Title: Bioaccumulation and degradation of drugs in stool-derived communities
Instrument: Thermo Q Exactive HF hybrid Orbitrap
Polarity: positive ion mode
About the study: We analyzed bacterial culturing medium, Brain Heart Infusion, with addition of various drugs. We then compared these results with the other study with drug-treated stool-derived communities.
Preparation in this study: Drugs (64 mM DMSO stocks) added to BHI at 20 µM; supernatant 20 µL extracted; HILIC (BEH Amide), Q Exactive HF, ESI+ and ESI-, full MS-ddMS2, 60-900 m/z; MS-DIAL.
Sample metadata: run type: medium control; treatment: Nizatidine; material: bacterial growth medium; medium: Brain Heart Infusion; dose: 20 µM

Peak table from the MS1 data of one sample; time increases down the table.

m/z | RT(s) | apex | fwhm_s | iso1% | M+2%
529.2984 | 162 | 6.7e5 | 4 | - | -
492.2668 | 162 | 6.4e5 | 3 | - | -
215.1028 | 162 | 5.6e5 | 8 | - | -
67.2906 | 162 | 5.6e5 | 3 | - | -
563.3035 | 162 | 5.4e5 | 3 | - | -
251.1141 | 162 | 4.5e5 | 2 | - | -
210.0433 | 162 | 4.2e5 | 3 | - | -
338.1467 | 162 | 3.6e5 | 2 | - | -
315.1663 | 163 | 4.1e6 | 2 | 13 | -
755.3940 | 163 | 4.0e6 | 2 | 34 | 11
214.1188 | 163 | 2.3e6 | 2 | - | -
278.1170 | 163 | 1.7e6 | 2 | - | -
362.1924 | 163 | 1.6e6 | 9 | - | -
84.0449 | 163 | 1.6e6 | 3 | - | -
121.0628 | 163 | 1.1e6 | 2 | - | -
373.2562 | 163 | 1.1e6 | 2 | - | -
646.3408 | 163 | 9.8e5 | 3 | - | -
892.4469 | 163 | 9.4e5 | 2 | 76 | -
244.1657 | 163 | 9.0e5 | 2 | - | -
391.2193 | 163 | 7.6e5 | 3 | - | -
360.1877 | 163 | 7.2e5 | 3 | - | -
206.1025 | 163 | 6.6e5 | 2 | - | -
432.2460 | 163 | 6.0e5 | 5 | - | -
448.2402 | 163 | 5.7e5 | 3 | - | -
671.3508 | 163 | 5.6e5 | 2 | 55 | -
344.2011 | 163 | 4.9e5 | 3 | - | -
229.1549 | 163 | 3.7e5 | 3 | - | -
466.2277 | 163 | 4.3e6 | 3 | 22 | -
348.1768 | 163 | 3.5e6 | 5 | 17 | -
184.0718 | 163 | 3.0e6 | 2 | - | -
456.3185 | 163 | 2.5e6 | 4 | 30 | -
333.1768 | 163 | 1.9e6 | 6 | - | -
311.1240 | 163 | 1.7e6 | 2 | - | -
381.1873 | 163 | 1.5e6 | 4 | - | -
288.1556 | 163 | 1.2e6 | 2 | - | -
635.2841 | 163 | 1.1e6 | 4 | 54 | -
665.3147 | 163 | 1.0e6 | 2 | - | -
272.1245 | 163 | 9.4e5 | 2 | - | -
377.2035 | 163 | 9.1e5 | 4 | - | -
879.4578 | 163 | 9.1e5 | 2 | - | -
513.3397 | 163 | 8.6e5 | 3 | - | -
419.2139 | 163 | 8.5e5 | 7 | - | -
506.2351 | 163 | 7.9e5 | 3 | - | -
419.2433 | 163 | 7.9e5 | 4 | - | -
296.1243 | 163 | 7.2e5 | 2 | - | -
404.2142 | 163 | 6.3e5 | 4 | - | -
88.1125 | 163 | 5.8e5 | 18 | - | -
260.1244 | 163 | 5.8e5 | 2 | - | -
259.1408 | 163 | 5.6e5 | 2 | - | -
143.0817 | 163 | 5.5e5 | 2 | - | -
336.1796 | 163 | 5.5e5 | 2 | - | -
451.2647 | 163 | 5.1e5 | 5 | - | -
606.2980 | 163 | 5.0e5 | 2 | - | -
478.2516 | 163 | 5.0e5 | 4 | - | -
775.3983 | 163 | 4.6e5 | 2 | - | -
461.2239 | 163 | 4.4e5 | 4 | - | -
504.2664 | 163 | 4.2e5 | 5 | - | -
111.0598 | 163 | 4.0e5 | 2 | - | -
330.1663 | 163 | 3.9e5 | 3 | - | -
70.0352 | 163 | 3.6e5 | 2 | - | -
304.1505 | 163 | 4.7e6 | 3 | 12 | -
571.3090 | 163 | 2.3e6 | 2 | 23 | -
422.2135 | 163 | 1.4e6 | 4 | - | -
359.1928 | 163 | 1.4e6 | 3 | - | -
337.1609 | 163 | 1.3e6 | 3 | - | -
545.2357 | 163 | 1.1e6 | 3 | - | -
158.1177 | 163 | 8.7e5 | 10 | - | -
413.2032 | 163 | 8.1e5 | 2 | - | -
421.2559 | 163 | 7.1e5 | 3 | - | -
409.2195 | 163 | 6.5e5 | 2 | - | -
297.1083 | 163 | 6.2e5 | 2 | - | -
227.1392 | 163 | 5.1e5 | 4 | - | -
577.3351 | 163 | 5.0e5 | 3 | - | -
300.1555 | 163 | 4.6e5 | 6 | - | -
210.1239 | 163 | 3.6e5 | 2 | - | -
813.4358 | 164 | 4.8e6 | 2 | 52 | 13
430.2299 | 164 | 4.7e6 | 2 | 16 | -
244.6471 | 164 | 2.1e6 | 3 | 37 | -
431.2138 | 164 | 1.9e6 | 7 | - | -
488.2880 | 164 | 1.8e6 | 2 | 35 | -
95.0608 | 164 | 1.8e6 | 3 | - | -
118.0654 | 164 | 1.8e6 | 32 | - | -
662.3261 | 164 | 1.7e6 | 4 | 33 | -
134.0813 | 164 | 1.6e6 | 2 | - | -
284.1970 | 164 | 1.1e6 | 2 | - | -
868.4052 | 164 | 9.9e5 | 3 | - | -
835.4184 | 164 | 6.5e5 | 2 | - | -
152.0569 | 164 | 6.3e5 | 2 | - | -
609.2281 | 164 | 5.9e5 | 2 | - | -
274.1522 | 164 | 5.1e5 | 4 | - | -
472.2043 | 164 | 4.6e5 | 4 | - | -
438.2352 | 164 | 4.4e5 | 3 | - | -
224.1129 | 164 | 4.2e5 | 5 | - | -
278.1236 | 164 | 3.9e5 | 4 | - | -
390.1871 | 164 | 3.5e6 | 3 | 13 | -
528.2664 | 164 | 2.3e6 | 3 | 26 | -
450.2561 | 164 | 1.9e6 | 3 | - | -
212.1758 | 164 | 1.7e6 | 3 | - | -
251.1504 | 164 | 1.6e6 | 2 | - | -
458.2250 | 164 | 1.2e6 | 4 | - | -
559.3277 | 164 | 1.1e6 | 4 | 32 | -
339.1189 | 164 | 9.1e5 | 3 | - | -
430.3026 | 164 | 9.0e5 | 11 | - | -
471.2565 | 164 | 8.1e5 | 4 | - | -
387.1511 | 164 | 7.9e5 | 2 | - | -
282.1815 | 164 | 7.9e5 | 2 | - | -
193.1317 | 164 | 6.6e5 | 4 | - | -
235.1190 | 164 | 6.5e5 | 12 | - | -
332.1211 | 164 | 6.1e5 | 2 | - | -
239.1140 | 164 | 5.7e5 | 7 | - | -
269.1245 | 164 | 5.7e5 | 4 | - | -
234.1239 | 164 | 5.0e5 | 2 | - | -
675.2351 | 164 | 4.9e5 | 2 | - | -
409.1823 | 164 | 4.8e5 | 4 | - | -
288.1667 | 164 | 4.6e5 | 3 | - | -
567.2752 | 164 | 4.3e5 | 2 | - | -
608.2966 | 164 | 3.7e5 | 2 | - | -
266.1865 | 165 | 4.7e6 | 3 | 16 | -
357.1771 | 165 | 3.8e6 | 2 | 13 | -
91.5522 | 165 | 2.4e6 | 2 | - | -
110.0716 | 165 | 2.2e6 | 3 | - | -
91.5540 | 165 | 1.7e6 | 3 | - | -
316.1506 | 165 | 1.2e6 | 3 | - | -
275.1353 | 165 | 1.1e6 | 2 | - | -
393.2499 | 165 | 8.4e5 | 2 | - | -
516.2669 | 165 | 8.4e5 | 3 | - | -
223.1555 | 165 | 6.6e5 | 2 | - | -
354.0790 | 165 | 5.2e5 | 2 | - | -
496.7614 | 165 | 5.0e5 | 2 | - | -
388.1956 | 165 | 4.8e5 | 2 | - | -
241.1296 | 165 | 4.6e5 | 2 | - | -
406.1821 | 165 | 4.3e5 | 2 | - | -
91.8031 | 165 | 4.1e5 | 2 | - | -
373.1362 | 165 | 4.0e5 | 2 | - | -
264.1014 | 165 | 3.9e5 | 2 | - | -
302.1457 | 165 | 3.7e5 | 2 | - | -
310.1399 | 165 | 3.1e6 | 2 | - | -
595.3202 | 165 | 1.8e6 | 2 | 24 | -
157.0973 | 165 | 1.7e6 | 2 | - | -
478.2305 | 165 | 1.4e6 | 2 | 33 | -
543.2776 | 165 | 1.3e6 | 3 | 26 | -
129.1024 | 165 | 1.2e6 | 2 | - | -
284.1220 | 165 | 9.8e5 | 2 | - | -
64.7019 | 165 | 8.4e5 | 2 | - | -
218.1138 | 165 | 7.9e5 | 4 | - | -
295.2494 | 165 | 7.7e5 | 2 | - | -
474.3289 | 165 | 6.6e5 | 2 | - | -
654.8633 | 165 | 6.2e5 | 2 | - | -
386.2034 | 165 | 6.1e5 | 3 | - | -
661.2864 | 165 | 5.9e5 | 2 | - | -
242.1250 | 165 | 5.3e5 | 2 | - | -
322.1432 | 165 | 5.3e5 | 2 | - | -
64.7030 | 165 | 4.6e5 | 2 | - | -
377.2219 | 165 | 4.4e5 | 2 | - | -
638.4233 | 165 | 4.3e5 | 4 | - | -
145.5788 | 165 | 3.7e5 | 2 | - | -
573.3148 | 165 | 2.5e6 | 2 | 34 | -
357.2499 | 165 | 2.1e6 | 4 | 17 | -
231.1108 | 165 | 2.0e6 | 2 | - | -
416.2867 | 165 | 1.5e6 | 5 | - | -
263.1141 | 165 | 1.5e6 | 2 | - | -
361.2085 | 165 | 1.4e6 | 5 | - | -
659.3360 | 165 | 1.1e6 | 2 | - | -
328.1978 | 165 | 1.0e6 | 2 | - | -
375.2393 | 165 | 1.0e6 | 2 | - | -
459.2207 | 165 | 1.0e6 | 2 | - | -
562.2727 | 165 | 1.0e6 | 2 | - | -
179.1285 | 165 | 8.4e5 | 4 | - | -
515.2830 | 165 | 7.3e5 | 7 | - | -
279.1456 | 165 | 7.2e5 | 2 | - | -
674.2989 | 165 | 6.9e5 | 2 | - | -
363.1868 | 165 | 5.4e5 | 4 | - | -
240.1707 | 165 | 4.7e5 | 2 | - | -
393.2248 | 165 | 4.1e5 | 2 | - | -
557.2933 | 165 | 3.8e5 | 5 | - | -
374.6888 | 166 | 4.1e6 | 2 | 75 | -
336.2283 | 166 | 3.9e6 | 2 | 17 | -
142.0976 | 166 | 3.6e6 | 2 | - | -
437.2510 | 166 | 3.4e6 | 5 | - | -
345.2499 | 166 | 3.3e6 | 2 | 11 | -
360.1501 | 166 | 2.5e6 | 2 | - | -
422.2496 | 166 | 2.3e6 | 2 | - | -
687.3333 | 166 | 2.0e6 | 2 | 59 | -
557.3661 | 166 | 1.6e6 | 3 | 30 | -
287.1173 | 166 | 1.5e6 | 2 | - | -
446.2245 | 166 | 1.2e6 | 2 | - | -
385.2561 | 166 | 8.0e5 | 7 | - | -
254.6478 | 166 | 7.7e5 | 2 | - | -
404.7558 | 166 | 6.2e5 | 2 | - | -
265.1297 | 166 | 5.8e5 | 4 | - | -
326.1348 | 166 | 5.2e5 | 2 | - | -
274.1764 | 166 | 4.9e5 | 3 | - | -
490.2513 | 166 | 4.9e5 | 7 | - | -
85.0765 | 166 | 4.8e5 | 2 | - | -
647.3246 | 166 | 4.4e5 | 2 | - | -
248.1131 | 166 | 4.0e5 | 3 | - | -
319.7154 | 166 | 3.8e5 | 3 | - | -
465.1654 | 166 | 4.6e6 | 2 | 19 | -
334.1609 | 166 | 4.3e6 | 3 | 16 | -
368.2298 | 166 | 2.8e6 | 2 | 25 | -
253.0934 | 166 | 2.8e6 | 2 | - | -
233.1497 | 166 | 2.1e6 | 2 | - | -
357.1883 | 166 | 1.5e6 | 2 | - | -
304.1616 | 166 | 1.5e6 | 2 | - | -
653.3620 | 166 | 1.3e6 | 2 | - | -
722.3181 | 166 | 1.3e6 | 4 | 47 | -
499.2592 | 166 | 9.5e5 | 3 | - | -
432.2082 | 166 | 9.1e5 | 2 | - | -
718.3618 | 166 | 5.9e5 | 2 | - | -
454.1933 | 166 | 5.8e5 | 2 | - | -
228.6627 | 166 | 4.7e5 | 2 | - | -
104.1071 | 167 | 4.5e6 | 2 | - | -
149.0267 | 167 | 4.4e6 | 2 | - | -
364.1615 | 167 | 2.2e6 | 2 | - | -
383.2038 | 167 | 1.9e6 | 3 | - | -
274.0921 | 167 | 1.7e6 | 6 | - | -
188.0352 | 167 | 1.4e6 | 2 | - | -
180.0867 | 167 | 1.1e6 | 2 | - | -
303.1455 | 167 | 1.1e6 | 2 | - | -
334.1437 | 167 | 8.2e5 | 3 | - | -
167.0528 | 167 | 7.4e5 | 2 | - | -
502.2166 | 167 | 7.0e5 | 2 | - | -
368.1457 | 167 | 4.9e5 | 2 | - | -
174.1032 | 167 | 4.3e5 | 3 | - | -
482.3092 | 167 | 4.3e5 | 6 | - | -
476.2348 | 167 | 3.5e5 | 3 | - | -
230.1862 | 167 | 4.4e6 | 2 | - | -
340.1980 | 167 | 4.2e6 | 3 | 14 | -
376.1718 | 167 | 3.3e6 | 5 | - | -
231.0977 | 167 | 2.2e6 | 2 | - | -
328.6935 | 167 | 1.6e6 | 3 | - | -
502.2515 | 167 | 1.5e6 | 2 | - | -
345.1767 | 167 | 1.4e6 | 2 | - | -
265.0852 | 167 | 1.4e6 | 3 | - | -
423.2603 | 167 | 1.4e6 | 2 | - | -
487.2169 | 167 | 9.3e5 | 2 | - | -
327.1664 | 167 | 8.4e5 | 5 | - | -
693.2487 | 167 | 6.9e5 | 2 | - | -
253.1295 | 167 | 5.8e5 | 4 | - | -
656.3804 | 167 | 3.6e6 | 2 | 33 | -
545.3076 | 167 | 2.9e6 | 1 | 23 | -
389.2033 | 167 | 2.9e6 | 3 | - | -
263.1064 | 167 | 2.6e6 | 2 | - | -
519.2293 | 167 | 2.4e6 | 2 | 20 | -
64.7787 | 167 | 8.6e5 | 2 | - | -
573.2882 | 167 | 8.1e5 | 2 | - | -
333.1658 | 167 | 7.7e5 | 3 | - | -
296.0659 | 167 | 7.1e5 | 2 | - | -
316.1636 | 167 | 6.4e5 | 3 | - | -
424.2194 | 167 | 6.1e5 | 3 | - | -
136.0618 | 167 | 5.6e5 | 10 | - | -
430.2774 | 167 | 5.5e5 | 5 | - | -
101.0713 | 167 | 5.3e5 | 2 | - | -
516.3141 | 167 | 3.6e5 | 3 | - | -
184.0734 | 168 | 3.5e6 | 2 | - | -
477.2196 | 168 | 2.2e6 | 2 | - | -
125.0001 | 168 | 2.1e6 | 2 | - | -
198.1237 | 168 | 1.6e6 | 2 | - | -
612.3007 | 168 | 1.5e6 | 1 | - | -
650.3668 | 168 | 1.4e6 | 2 | - | -
361.1981 | 168 | 1.3e6 | 3 | - | -
64.7777 | 168 | 1.3e6 | 2 | - | -
433.1929 | 168 | 1.1e6 | 2 | - | -
467.2617 | 168 | 9.6e5 | 2 | - | -
442.2775 | 168 | 8.8e5 | 5 | - | -
98.9847 | 168 | 8.5e5 | 2 | - | -
226.1550 | 168 | 8.1e5 | 4 | - | -
649.8638 | 168 | 7.9e5 | 1 | - | -
409.2444 | 168 | 6.9e5 | 2 | - | -
423.2359 | 168 | 6.7e5 | 8 | - | -
523.2263 | 168 | 6.5e5 | 2 | - | -
558.2889 | 168 | 5.1e5 | 2 | - | -
89.0601 | 168 | 4.9e5 | 17 | - | -
577.2833 | 168 | 3.5e5 | 3 | - | -
252.1710 | 168 | 2.2e6 | 3 | - | -
329.1822 | 168 | 1.8e6 | 3 | - | -
259.2755 | 168 | 1.6e6 | 2 | - | -
256.9528 | 168 | 1.5e6 | 2 | - | -
608.2963 | 168 | 1.1e6 | 2 | - | -
440.2252 | 168 | 1.1e6 | 2 | - | -
239.1392 | 168 | 1.0e6 | 4 | - | -
780.4970 | 168 | 8.2e5 | 3 | - | -
598.3922 | 168 | 8.2e5 | 2 | - | -
438.2540 | 168 | 8.1e5 | 3 | - | -
61.0326 | 168 | 7.8e5 | 2 | - | -
449.2240 | 168 | 6.6e5 | 3 | - | -
303.1553 | 168 | 5.9e5 | 1 | - | -
97.0400 | 168 | 5.9e5 | 7 | - | -
577.3347 | 168 | 4.8e5 | 3 | - | -
109.0690 | 168 | 3.4e6 | 2 | - | -
333.1920 | 168 | 2.9e6 | 3 | - | -
325.0431 | 168 | 1.4e6 | 2 | - | -
227.1029 | 168 | 1.3e6 | 3 | - | -
83.0608 | 168 | 1.2e6 | 3 | - | -
61.0317 | 168 | 9.9e5 | 2 | - | -
292.1502 | 168 | 9.4e5 | 2 | - | -
297.1079 | 168 | 8.3e5 | 3 | - | -
98.0240 | 168 | 7.0e5 | 3 | - | -
415.2269 | 168 | 6.1e5 | 2 | - | -
213.0160 | 168 | 5.5e5 | 2 | - | -
456.2936 | 168 | 5.3e5 | 5 | - | -
63.2043 | 168 | 4.4e5 | 2 | - | -
144.0656 | 168 | 4.0e5 | 5 | - | -
362.1559 | 169 | 2.6e6 | 3 | - | -
588.2995 | 169 | 2.0e6 | 3 | - | -
428.2869 | 169 | 1.7e6 | 4 | - | -
390.1980 | 169 | 1.6e6 | 1 | - | -
398.2039 | 169 | 1.5e6 | 2 | - | -
274.1398 | 169 | 1.4e6 | 5 | - | -
192.0867 | 169 | 1.2e6 | 3 | - | -
606.2610 | 169 | 1.1e6 | 3 | - | -
531.2775 | 169 | 1.0e6 | 3 | - | -
408.1979 | 169 | 8.6e5 | 5 | - | -
150.0761 | 169 | 8.5e5 | 2 | - | -
72.0500 | 169 | 7.2e5 | 5 | - | -
346.1614 | 169 | 6.8e5 | 3 | - | -
359.1564 | 169 | 6.7e5 | 2 | - | -
63.2034 | 169 | 6.7e5 | 2 | - | -
245.1264 | 169 | 6.2e5 | 2 | - | -
299.1006 | 169 | 5.9e5 | 2 | - | -
504.2304 | 169 | 5.7e5 | 4 | - | -
366.7295 | 169 | 5.3e5 | 3 | - | -
457.2407 | 169 | 5.0e5 | 4 | - | -
385.1290 | 169 | 3.4e6 | 2 | - | -
319.1401 | 169 | 3.0e6 | 2 | - | -
199.0827 | 169 | 1.9e6 | 1 | - | -
302.1349 | 169 | 1.8e6 | 3 | - | -
453.2459 | 169 | 1.7e6 | 2 | - | -
436.2405 | 169 | 1.7e6 | 2 | - | -
248.1242 | 169 | 1.5e6 | 3 | - | -
387.1989 | 169 | 1.0e6 | 1 | - | -
134.0581 | 169 | 9.6e5 | 2 | - | -
155.0428 | 169 | 9.4e5 | 1 | - | -
377.2033 | 169 | 9.3e5 | 1 | - | -
65.0485 | 169 | 8.7e5 | 3 | - | -
74.0242 | 169 | 8.5e5 | 2 | - | -
377.2219 | 169 | 7.8e5 | 3 | - | -
65.0496 | 169 | 7.4e5 | 3 | - | -
472.0969 | 169 | 7.3e5 | 1 | - | -
660.3205 | 169 | 6.8e5 | 2 | - | -
70.0293 | 169 | 6.4e5 | 2 | - | -
261.1941 | 169 | 5.7e5 | 4 | - | -
243.1703 | 169 | 5.4e5 | 2 | - | -
72.0511 | 169 | 4.8e5 | 4 | - | -
343.1617 | 169 | 3.8e5 | 3 | - | -
631.3232 | 170 | 4.7e6 | 2 | 29 | -
389.2509 | 170 | 3.3e6 | 3 | - | -
201.0870 | 170 | 2.6e6 | 2 | - | -
151.0793 | 170 | 2.4e6 | 2 | - | -
678.3203 | 170 | 2.2e6 | 2 | 43 | -
620.2777 | 170 | 2.0e6 | 2 | 29 | -
275.1252 | 170 | 1.6e6 | 3 | - | -
149.0577 | 170 | 1.6e6 | 2 | - | -
189.0870 | 170 | 1.3e6 | 2 | - | -
393.2244 | 170 | 1.1e6 | 2 | - | -
509.2722 | 170 | 9.3e5 | 2 | - | -
599.8558 | 170 | 8.9e5 | 2 | - | -
131.0340 | 170 | 8.5e5 | 2 | - | -
186.1238 | 170 | 6.7e5 | 2 | - | -
239.1505 | 170 | 5.8e5 | 3 | - | -
85.0288 | 170 | 5.8e5 | 2 | - | -
483.2563 | 170 | 5.6e5 | 4 | - | -
540.2760 | 170 | 5.5e5 | 2 | - | -
114.0664 | 170 | 4.6e5 | 6 | - | -
332.2186 | 170 | 3.9e5 | 2 | - | -
359.2403 | 170 | 4.5e6 | 4 | 15 | -
159.0765 | 170 | 4.5e6 | 4 | 9 | -
188.1758 | 170 | 3.9e6 | 2 | - | -
238.1550 | 170 | 3.3e6 | 2 | - | -
282.1184 | 170 | 2.9e6 | 4 | - | -
566.2933 | 170 | 2.8e6 | 2 | 35 | -
283.6503 | 170 | 2.7e6 | 2 | 27 | -
343.1726 | 170 | 1.8e6 | 2 | - | -
162.0761 | 170 | 1.5e6 | 4 | - | -
373.2559 | 170 | 1.5e6 | 3 | - | -
402.2712 | 170 | 1.4e6 | 3 | - | -
289.1508 | 170 | 1.4e6 | 4 | - | -
354.2138 | 170 | 1.2e6 | 2 | - | -
419.1777 | 170 | 1.1e6 | 2 | - | -
417.1986 | 170 | 1.0e6 | 4 | - | -
218.1864 | 170 | 9.7e5 | 2 | - | -
370.2087 | 170 | 9.2e5 | 5 | - | -
371.2402 | 170 | 9.0e5 | 2 | - | -
460.3132 | 170 | 7.7e5 | 7 | - | -
228.1706 | 170 | 7.6e5 | 3 | - | -
264.1082 | 170 | 7.4e5 | 5 | - | -
113.0712 | 170 | 7.1e5 | 2 | - | -
474.2920 | 170 | 5.4e5 | 4 | - | -
148.5665 | 170 | 5.1e5 | 2 | - | -
442.3026 | 170 | 4.3e5 | 2 | - | -
256.1657 | 170 | 4.0e5 | 3 | - | -
446.2976 | 170 | 4.0e5 | 4 | - | -
203.1392 | 170 | 4.0e6 | 2 | - | -
301.1507 | 170 | 3.8e6 | 2 | - | -
447.2274 | 170 | 1.9e6 | 2 | 38 | -
364.1536 | 170 | 1.8e6 | 2 | - | -
198.0526 | 170 | 1.8e6 | 2 | - | -
379.2089 | 170 | 1.7e6 | 2 | - | -
415.1936 | 170 | 1.3e6 | 2 | - | -
359.1924 | 170 | 1.2e6 | 3 | - | -
